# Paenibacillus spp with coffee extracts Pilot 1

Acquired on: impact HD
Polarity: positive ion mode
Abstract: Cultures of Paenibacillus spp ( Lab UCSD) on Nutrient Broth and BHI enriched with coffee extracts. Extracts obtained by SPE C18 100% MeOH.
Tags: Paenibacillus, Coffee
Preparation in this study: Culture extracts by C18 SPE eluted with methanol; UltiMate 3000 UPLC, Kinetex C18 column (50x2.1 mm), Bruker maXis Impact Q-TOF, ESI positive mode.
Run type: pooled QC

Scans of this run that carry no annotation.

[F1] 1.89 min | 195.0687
[83.0286,104],
[109.0115,47],
[110.0434,311],
[123.0167,176],
[132.9328,75],
[138.0419,999],
[139.0447,53],
[150.9460,76],
[154.0516,54],
[195.0687,247]

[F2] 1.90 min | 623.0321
[331.9437,136],
[393.9629,241],
[413.9702,151],
[415.9664,153],
[455.9828,204],
[475.9891,224],
[477.9859,391],
[540.0036,999],
[558.0145,336],
[623.0316,776]

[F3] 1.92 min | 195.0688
[83.0292,78],
[109.0117,45],
[110.0439,259],
[123.0167,184],
[132.9334,69],
[138.0418,999],
[150.9460,42],
[154.0511,54],
[195.0689,206]

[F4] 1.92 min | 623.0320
[331.9443,117],
[393.9639,223],
[413.9702,152],
[415.9670,132],
[455.9829,202],
[475.9904,222],
[477.9855,370],
[540.0047,999],
[558.0150,320],
[623.0316,748]

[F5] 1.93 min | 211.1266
[70.0315,709],
[86.0667,164],
[98.0309,430],
[114.0632,366],
[132.9339,147],
[138.1034,999],
[154.0514,779],
[155.1295,113],
[183.1288,324],
[211.1249,585]

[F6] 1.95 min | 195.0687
[83.0287,91],
[109.0116,55],
[110.0436,288],
[123.0166,194],
[132.9334,57],
[138.0417,999],
[150.9453,63],
[154.0507,49],
[195.0685,228]

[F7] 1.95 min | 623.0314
[331.9438,140],
[393.9638,233],
[413.9706,150],
[415.9655,127],
[455.9829,192],
[475.9884,227],
[477.9852,356],
[540.0038,999],
[558.0155,323],
[623.0309,761]

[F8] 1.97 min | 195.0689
[83.0286,101],
[109.0117,48],
[110.0433,276],
[123.0162,193],
[132.9335,71],
[138.0416,999],
[139.0445,42],
[150.9454,74],
[154.0508,61],
[195.0688,233]

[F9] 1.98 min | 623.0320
[331.9439,132],
[393.9627,247],
[413.9703,148],
[415.9666,143],
[455.9827,205],
[475.9892,232],
[477.9855,374],
[540.0037,999],
[558.0145,324],
[623.0312,733]

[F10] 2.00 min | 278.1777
[91.0244,132],
[98.9460,999],
[116.9583,410],
[134.9708,177],
[150.9449,95],
[155.0631,90],
[191.0663,252],
[218.0918,193],
[233.1167,113],
[278.1775,96]

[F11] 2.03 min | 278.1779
[91.0245,76],
[98.9460,999],
[105.0416,90],
[116.9592,315],
[117.0423,106],
[134.9716,151],
[191.0664,186],
[205.0817,79],
[218.0932,106],
[233.1181,120]

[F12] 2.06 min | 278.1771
[98.9460,999],
[105.0412,171],
[116.9586,432],
[134.9702,187],
[155.0620,151],
[176.9867,118],
[178.0598,121],
[191.0652,154],
[218.0911,119],
[233.1171,178]

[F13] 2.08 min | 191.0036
[72.9027,54],
[82.9491,82],
[83.0283,72],
[98.9471,221],
[110.0438,257],
[112.9625,65],
[123.0167,141],
[130.9751,75],
[138.0422,999],
[148.9905,63]

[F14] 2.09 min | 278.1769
[98.9466,999],
[116.9586,424],
[134.9720,152],
[179.0628,79],
[191.0646,139],
[195.0699,81],
[203.0656,70],
[205.0809,103],
[218.0917,161],
[233.1134,101]

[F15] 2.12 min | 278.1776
[98.9466,999],
[105.0415,121],
[116.9592,459],
[134.9713,241],
[155.0605,132],
[178.0578,108],
[191.0665,289],
[205.0816,151],
[218.0928,181],
[233.1152,132]

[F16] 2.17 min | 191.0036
[82.9492,70],
[83.0272,94],
[91.0248,80],
[98.9458,265],
[109.0106,69],
[110.0441,253],
[123.0162,259],
[130.9756,125],
[138.0418,999],
[148.9872,127]

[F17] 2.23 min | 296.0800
[98.9464,370],
[116.9603,64],
[130.9769,55],
[168.0579,97],
[200.0521,110],
[236.0545,430],
[237.0592,71],
[268.0475,221],
[268.0808,63],
[296.0794,999]

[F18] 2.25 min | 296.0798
[98.9477,50],
[168.0569,71],
[180.0582,55],
[200.0556,60],
[209.0624,50],
[236.0549,416],
[237.0579,52],
[268.0460,271],
[268.0842,84],
[296.0803,999]

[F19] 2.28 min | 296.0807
[98.9463,220],
[168.0591,134],
[180.0602,69],
[200.0544,60],
[211.1310,51],
[226.0345,49],
[236.0544,521],
[268.0466,246],
[268.0898,76],
[296.0797,999]

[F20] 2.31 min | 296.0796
[98.9459,142],
[116.9591,50],
[180.0608,68],
[200.0518,55],
[236.0546,343],
[237.0599,60],
[240.0495,62],
[268.0497,187],
[268.0851,71],
[296.0801,999]

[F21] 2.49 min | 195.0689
[83.0294,84],
[109.0120,55],
[110.0433,341],
[123.0165,179],
[132.9335,44],
[138.0417,999],
[139.0444,48],
[150.9452,42],
[154.0509,40],
[195.0685,244]

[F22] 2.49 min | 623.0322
[331.9437,132],
[393.9632,235],
[413.9700,159],
[415.9658,148],
[455.9819,204],
[475.9895,225],
[477.9847,412],
[540.0035,999],
[558.0148,326],
[623.0312,777]

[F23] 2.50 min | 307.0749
[120.0179,412],
[123.0530,710],
[124.0608,999],
[136.0145,301],
[148.0276,324],
[183.9864,497],
[186.0127,273],
[204.0247,637],
[241.0926,734],
[307.0746,472]

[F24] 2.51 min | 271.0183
[65.0048,69],
[92.0193,570],
[108.0164,999],
[109.0197,51],
[110.0323,70],
[116.0007,126],
[155.9886,527]

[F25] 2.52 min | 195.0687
[83.0286,81],
[110.0437,270],
[123.0167,166],
[132.9329,42],
[138.0417,999],
[154.0511,43],
[195.0685,267]

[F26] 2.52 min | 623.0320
[331.9441,136],
[393.9633,234],
[413.9698,158],
[415.9659,147],
[455.9824,194],
[475.9890,224],
[477.9850,383],
[540.0035,999],
[558.0143,326],
[623.0313,763]

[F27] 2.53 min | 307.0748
[108.0166,249],
[120.0180,413],
[123.0532,474],
[124.0609,999],
[136.0146,252],
[183.9862,478],
[186.0135,368],
[204.0260,481],
[241.0919,586],
[307.0751,460]

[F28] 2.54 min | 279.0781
[92.0194,258],
[108.0164,634],
[122.0450,92],
[124.0609,999],
[125.0635,59],
[155.9886,397],
[186.0131,267],
[204.0253,481],
[213.0957,221],
[279.0773,76]

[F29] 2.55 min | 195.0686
[83.0290,83],
[109.0112,68],
[110.0433,256],
[123.0163,142],
[132.9337,54],
[138.0417,999],
[150.9461,63],
[195.0690,240]

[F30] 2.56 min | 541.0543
[108.0163,130],
[155.9889,999],
[156.9922,85],
[271.0182,512],
[272.0210,72]

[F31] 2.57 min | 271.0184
[65.0045,44],
[92.0195,516],
[108.0164,999],
[109.0198,55],
[110.0321,61],
[116.0007,126],
[155.9886,523]

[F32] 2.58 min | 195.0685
[83.0289,77],
[110.0437,277],
[123.0168,133],
[132.9329,67],
[138.0417,999],
[195.0683,240]

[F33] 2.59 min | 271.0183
[65.0047,49],
[92.0195,498],
[108.0165,999],
[109.0199,54],
[110.0325,70],
[116.0007,133],
[155.9886,556]

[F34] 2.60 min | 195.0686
[83.0295,63],
[110.0434,258],
[123.0168,160],
[132.9330,67],
[138.0417,999],
[139.0444,51],
[150.9460,42],
[195.0686,276]

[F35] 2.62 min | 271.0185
[65.0050,67],
[92.0194,523],
[108.0165,999],
[109.0198,60],
[110.0328,62],
[116.0006,115],
[155.9887,476]

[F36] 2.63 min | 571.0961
[124.0593,61],
[155.9893,60],
[204.0254,89],
[279.0774,224],
[293.0004,154],
[301.0611,999],
[302.0638,156],
[344.9917,78],
[363.0057,74],
[371.0609,92]

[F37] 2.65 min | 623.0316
[331.9435,135],
[393.9631,244],
[413.9702,157],
[415.9663,147],
[455.9823,206],
[475.9890,232],
[477.9850,377],
[540.0036,999],
[558.0156,312],
[623.0315,780]

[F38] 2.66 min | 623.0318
[331.9446,146],
[393.9639,257],
[413.9708,149],
[415.9666,145],
[455.9825,213],
[475.9897,231],
[477.9850,402],
[540.0040,999],
[558.0153,330],
[623.0309,721]

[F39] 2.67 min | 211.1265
[70.0322,660],
[86.0650,176],
[93.0145,151],
[98.0297,502],
[110.0437,491],
[114.0631,215],
[138.1026,599],
[154.0518,999],
[183.1292,255],
[211.1248,690]

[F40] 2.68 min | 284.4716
[70.0314,157],
[110.0436,999],
[156.0546,391],
[162.0799,119],
[169.0794,115],
[207.1083,121],
[211.1010,525],
[217.0889,89],
[228.1291,140],
[235.1032,248]

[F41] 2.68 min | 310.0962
[98.9455,80],
[110.0435,83],
[182.0405,150],
[210.0372,399],
[210.0742,255],
[238.0703,999],
[239.0736,162],
[282.0631,631],
[283.0645,92],
[310.0966,434]

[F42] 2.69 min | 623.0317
[331.9441,139],
[393.9633,247],
[413.9707,153],
[415.9665,149],
[455.9825,221],
[475.9895,248],
[477.9852,419],
[540.0038,999],
[558.0145,352],
[623.0312,706]

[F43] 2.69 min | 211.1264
[70.0319,679],
[98.0297,487],
[110.0436,429],
[114.0651,259],
[138.1035,653],
[153.0434,244],
[154.0510,999],
[155.1304,166],
[183.1286,211],
[211.1264,642]

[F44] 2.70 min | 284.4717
[70.0321,110],
[110.0437,999],
[111.0462,111],
[156.0541,565],
[162.0797,109],
[169.0774,97],
[207.1051,154],
[211.1019,664],
[228.1282,181],
[235.1034,383]

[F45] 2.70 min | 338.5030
[70.0316,227],
[84.0500,146],
[98.9455,127],
[110.0437,999],
[129.0766,271],
[130.0609,165],
[147.0888,242],
[217.1142,133],
[244.1513,326],
[320.1384,274]

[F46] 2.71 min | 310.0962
[98.9469,62],
[110.0432,151],
[182.0409,131],
[210.0368,353],
[210.0728,269],
[238.0699,999],
[239.0729,118],
[282.0631,658],
[283.0655,83],
[310.0951,340]

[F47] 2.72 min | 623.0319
[331.9440,137],
[393.9637,274],
[413.9709,143],
[415.9663,163],
[455.9821,207],
[475.9903,246],
[477.9852,407],
[540.0042,999],
[558.0153,340],
[623.0316,716]

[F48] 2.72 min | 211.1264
[70.0318,552],
[98.0306,785],
[110.0431,437],
[114.0632,242],
[138.1035,828],
[153.0420,169],
[154.0511,999],
[155.1307,123],
[183.1303,242],
[211.1263,598]

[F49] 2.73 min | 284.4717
[70.0313,130],
[110.0434,999],
[152.0490,103],
[156.0543,571],
[162.0800,124],
[166.0403,107],
[211.1011,526],
[228.1282,228],
[235.1038,275],
[253.1159,115]

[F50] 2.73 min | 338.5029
[70.0322,147],
[84.0490,210],
[110.0435,999],
[120.0539,229],
[129.0768,248],
[130.0607,147],
[147.0882,269],
[217.1139,131],
[244.1488,361],
[320.1366,130]

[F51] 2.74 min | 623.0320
[331.9441,128],
[393.9637,232],
[413.9700,151],
[415.9663,135],
[455.9831,196],
[475.9901,220],
[477.9855,355],
[540.0040,999],
[558.0152,308],
[623.0319,707]

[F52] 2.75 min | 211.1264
[70.0315,999],
[86.0648,239],
[98.0313,539],
[110.0430,693],
[114.0631,343],
[138.1037,755],
[154.0510,975],
[155.1321,283],
[183.1290,306],
[211.1253,643]

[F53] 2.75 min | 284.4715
[70.0314,68],
[92.0191,286],
[108.0163,715],
[110.0435,416],
[129.9916,63],
[155.9888,999],
[156.0540,197],
[211.1014,288],
[228.1287,86],
[235.1026,120]

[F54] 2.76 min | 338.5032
[70.0319,334],
[84.0501,269],
[98.9462,199],
[110.0439,999],
[129.0766,393],
[130.0615,216],
[147.0889,264],
[168.0918,127],
[217.1151,143],
[244.1511,519]

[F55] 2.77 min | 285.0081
[65.0049,52],
[92.0193,481],
[108.0164,999],
[109.0197,61],
[110.0331,65],
[129.9914,97],
[155.9886,612]

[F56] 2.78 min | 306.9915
[70.0316,146],
[98.9468,174],
[110.0431,277],
[155.9889,112],
[182.0401,126],
[210.0369,348],
[210.0744,200],
[231.1084,197],
[238.0695,999],
[282.0642,450]

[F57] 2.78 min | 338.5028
[70.0317,298],
[84.0506,157],
[110.0434,999],
[120.0539,220],
[129.0758,243],
[130.0610,180],
[147.0904,210],
[217.1160,184],
[244.1499,490],
[292.9742,235]

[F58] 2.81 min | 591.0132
[155.9885,222],
[285.0075,85],
[306.9910,999],
[307.9931,159],
[308.9886,387],
[340.9706,50],
[358.9802,81],
[376.9915,105],
[378.9886,49]

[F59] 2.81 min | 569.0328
[108.0164,127],
[155.9888,999],
[156.9917,79],
[157.9854,41],
[285.0078,535],
[286.0112,83],
[287.0055,197]

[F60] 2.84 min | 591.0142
[155.9888,146],
[285.0071,99],
[306.9913,999],
[307.9939,173],
[308.9873,380],
[325.0037,57],
[358.9823,82],
[376.9923,102],
[378.9883,51]

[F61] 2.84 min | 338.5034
[70.0316,348],
[84.0503,210],
[110.0435,999],
[120.0532,146],
[129.0764,195],
[147.0901,249],
[156.0529,216],
[226.1118,137],
[244.1495,284],
[292.9723,129]

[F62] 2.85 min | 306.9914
[98.9453,128],
[108.0145,122],
[110.0437,446],
[155.9892,135],
[195.0681,156],
[210.0369,294],
[210.0722,242],
[231.1063,274],
[238.0706,999],
[282.0621,437]

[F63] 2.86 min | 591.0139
[155.9887,207],
[285.0092,57],
[306.9911,999],
[307.9930,141],
[308.9891,325],
[358.9794,100],
[376.9909,113],
[378.9911,45]

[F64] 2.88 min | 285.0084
[65.0046,56],
[80.0174,40],
[92.0193,540],
[108.0164,999],
[109.0201,62],
[110.0420,111],
[129.9911,80],
[155.9886,483]

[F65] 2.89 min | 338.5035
[70.0315,299],
[110.0432,999],
[120.0549,214],
[129.0771,291],
[130.0618,156],
[147.0891,258],
[195.0681,169],
[244.1512,338],
[282.0638,158],
[292.9731,176]

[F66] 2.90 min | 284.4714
[70.0314,147],
[92.0193,361],
[108.0165,900],
[110.0436,898],
[155.9886,999],
[156.0536,454],
[162.0812,114],
[211.1018,431],
[228.1294,184],
[235.1038,283]

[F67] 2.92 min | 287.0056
[70.0316,191],
[92.0192,297],
[93.0153,135],
[108.0162,667],
[110.0432,999],
[112.0588,102],
[152.0478,121],
[155.9883,319],
[156.0541,247],
[211.1018,252]

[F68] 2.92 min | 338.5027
[70.0315,213],
[98.9476,112],
[110.0433,999],
[120.0530,123],
[129.0761,250],
[130.0599,128],
[231.1079,161],
[244.1492,252],
[266.1471,122],
[282.0619,165]

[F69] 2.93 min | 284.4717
[70.0318,186],
[92.0194,168],
[108.0164,392],
[110.0435,999],
[155.9886,472],
[156.0536,532],
[162.0798,112],
[211.1011,566],
[228.1285,167],
[235.1023,325]

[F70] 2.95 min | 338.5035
[70.0313,340],
[84.0491,193],
[98.9453,230],
[110.0437,999],
[120.0546,225],
[129.0768,290],
[147.0891,163],
[156.0536,169],
[244.1501,368],
[292.9742,204]

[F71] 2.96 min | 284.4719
[70.0321,110],
[108.0168,201],
[110.0434,999],
[155.9886,263],
[156.0540,581],
[166.0398,127],
[207.1059,131],
[211.1008,533],
[228.1293,178],
[235.1024,338]

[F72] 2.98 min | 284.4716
[70.0312,110],
[108.0161,154],
[110.0436,999],
[155.9895,179],
[156.0541,403],
[162.0787,107],
[211.1010,491],
[217.0918,99],
[228.1285,117],
[235.1032,324]

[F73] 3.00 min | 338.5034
[70.0319,348],
[84.0507,197],
[98.9453,167],
[110.0436,999],
[129.0775,294],
[147.0909,213],
[156.0545,171],
[231.1069,221],
[244.1497,350],
[292.9727,258]

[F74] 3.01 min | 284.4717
[70.0315,168],
[108.0172,122],
[110.0431,999],
[156.0542,470],
[162.0809,162],
[185.0839,130],
[207.1058,131],
[211.1012,599],
[228.1294,167],
[235.1029,312]

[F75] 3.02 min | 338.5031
[70.0319,217],
[84.0490,161],
[110.0440,999],
[111.0454,144],
[129.0767,308],
[147.0896,215],
[217.1152,164],
[231.1086,169],
[244.1497,285],
[292.9753,342]

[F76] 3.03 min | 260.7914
[70.0309,237],
[98.9461,999],
[110.0433,804],
[111.0483,149],
[116.9588,498],
[134.9724,204],
[156.0538,326],
[162.0811,144],
[194.9988,142],
[235.1020,214]

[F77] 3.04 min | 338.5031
[70.0308,239],
[84.0486,168],
[98.9458,170],
[110.0439,999],
[120.0541,157],
[129.0769,279],
[130.0608,165],
[147.0888,150],
[231.1069,162],
[244.1502,387]

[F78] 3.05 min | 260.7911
[70.0312,151],
[98.9460,999],
[110.0431,942],
[116.9591,360],
[130.9762,125],
[134.9719,225],
[156.0537,398],
[162.0814,129],
[194.9996,123],
[235.1022,257]

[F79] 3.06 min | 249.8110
[70.0325,384],
[84.0505,196],
[110.0442,999],
[129.0768,169],
[130.9762,470],
[148.9884,258],
[156.0532,177],
[167.0017,145],
[231.1082,597],
[237.1197,136]

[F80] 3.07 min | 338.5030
[70.0307,249],
[84.0491,185],
[98.9457,176],
[110.0436,999],
[116.9587,172],
[120.0543,154],
[129.0758,369],
[130.0606,170],
[231.1059,164],
[244.1502,361]

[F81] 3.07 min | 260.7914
[70.0310,171],
[98.9460,999],
[110.0443,755],
[116.9596,396],
[130.9776,155],
[134.9718,137],
[156.0543,379],
[196.9921,138],
[207.1046,141],
[235.1010,227]

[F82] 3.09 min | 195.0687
[83.0289,87],
[109.0118,62],
[110.0434,302],
[123.0165,174],
[138.0416,999],
[139.0450,44],
[195.0685,247]

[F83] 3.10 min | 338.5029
[70.0316,219],
[84.0488,343],
[110.0429,999],
[129.0773,337],
[147.0904,287],
[156.0534,141],
[231.1094,148],
[244.1499,274],
[274.9577,170],
[292.9698,162]

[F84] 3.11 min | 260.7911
[70.0317,173],
[98.9463,999],
[110.0437,913],
[116.9589,333],
[134.9704,207],
[156.0540,287],
[158.9759,112],
[162.0812,129],
[176.9888,106],
[235.1038,184]

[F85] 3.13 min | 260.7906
[70.0313,152],
[98.9462,999],
[110.0432,820],
[116.9591,406],
[134.9715,156],
[156.0543,308],
[158.9758,118],
[162.0808,138],
[176.9862,148],
[235.1025,198]

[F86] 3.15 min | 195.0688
[83.0290,68],
[109.0116,49],
[110.0430,294],
[123.0166,196],
[138.0417,999],
[195.0684,263]

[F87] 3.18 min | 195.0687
[83.0291,80],
[109.0122,50],
[110.0435,276],
[123.0166,167],
[138.0416,999],
[139.0442,49],
[154.0514,42],
[195.0682,242]

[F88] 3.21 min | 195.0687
[83.0289,67],
[110.0437,259],
[123.0164,175],
[138.0417,999],
[195.0683,256]

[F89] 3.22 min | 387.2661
[110.0437,93],
[178.0995,226],
[205.1134,999],
[206.1154,147],
[231.1095,55]

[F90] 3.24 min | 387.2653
[84.0500,53],
[110.0435,98],
[178.1000,256],
[205.1131,999],
[206.1156,127],
[231.1068,62]

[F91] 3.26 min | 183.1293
[72.0475,999],
[98.9459,202],
[115.0283,58],
[116.9587,82]

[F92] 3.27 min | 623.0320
[331.9437,117],
[393.9637,219],
[413.9706,148],
[415.9659,135],
[455.9822,196],
[475.9893,234],
[477.9853,363],
[540.0041,999],
[558.0150,338],
[623.0313,808]

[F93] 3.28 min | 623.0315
[331.9435,145],
[393.9635,235],
[413.9707,158],
[415.9661,145],
[455.9825,201],
[475.9896,239],
[477.9850,395],
[540.0039,999],
[558.0154,338],
[623.0309,730]

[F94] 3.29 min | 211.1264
[70.0320,692],
[93.0149,214],
[98.0304,455],
[110.0435,999],
[114.0633,177],
[138.1036,402],
[154.0503,612],
[162.0804,174],
[183.1284,226],
[211.1257,559]

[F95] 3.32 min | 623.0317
[155.9889,90],
[156.0544,112],
[311.0697,999],
[312.0721,147],
[393.9634,102],
[475.9895,94],
[477.9850,159],
[540.0036,431],
[558.0142,135],
[623.0310,320]

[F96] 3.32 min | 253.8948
[70.0320,162],
[84.0492,496],
[98.9466,221],
[110.0444,999],
[129.0761,285],
[130.9772,172],
[156.0538,549],
[176.0969,285],
[197.1074,130],
[231.1072,355]

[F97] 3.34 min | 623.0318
[156.0548,120],
[311.0698,999],
[312.0726,141],
[393.9638,186],
[455.9833,148],
[475.9892,161],
[477.9852,271],
[540.0036,747],
[558.0145,244],
[623.0308,578]

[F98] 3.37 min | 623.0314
[311.0697,462],
[393.9635,257],
[413.9701,146],
[415.9657,147],
[455.9832,210],
[475.9887,194],
[477.9848,407],
[540.0037,999],
[558.0146,330],
[623.0316,790]

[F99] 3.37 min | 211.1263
[70.0317,562],
[83.0293,175],
[93.0145,160],
[98.0309,349],
[110.0434,999],
[114.0651,253],
[138.1030,424],
[154.0511,651],
[183.1296,169],
[211.1248,372]

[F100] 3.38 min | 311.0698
[92.0194,205],
[108.0164,524],
[154.0382,142],
[155.9887,326],
[156.0541,999],
[157.0572,72],
[173.0378,117],
[218.0048,66],
[245.0874,95],
[311.0697,87]
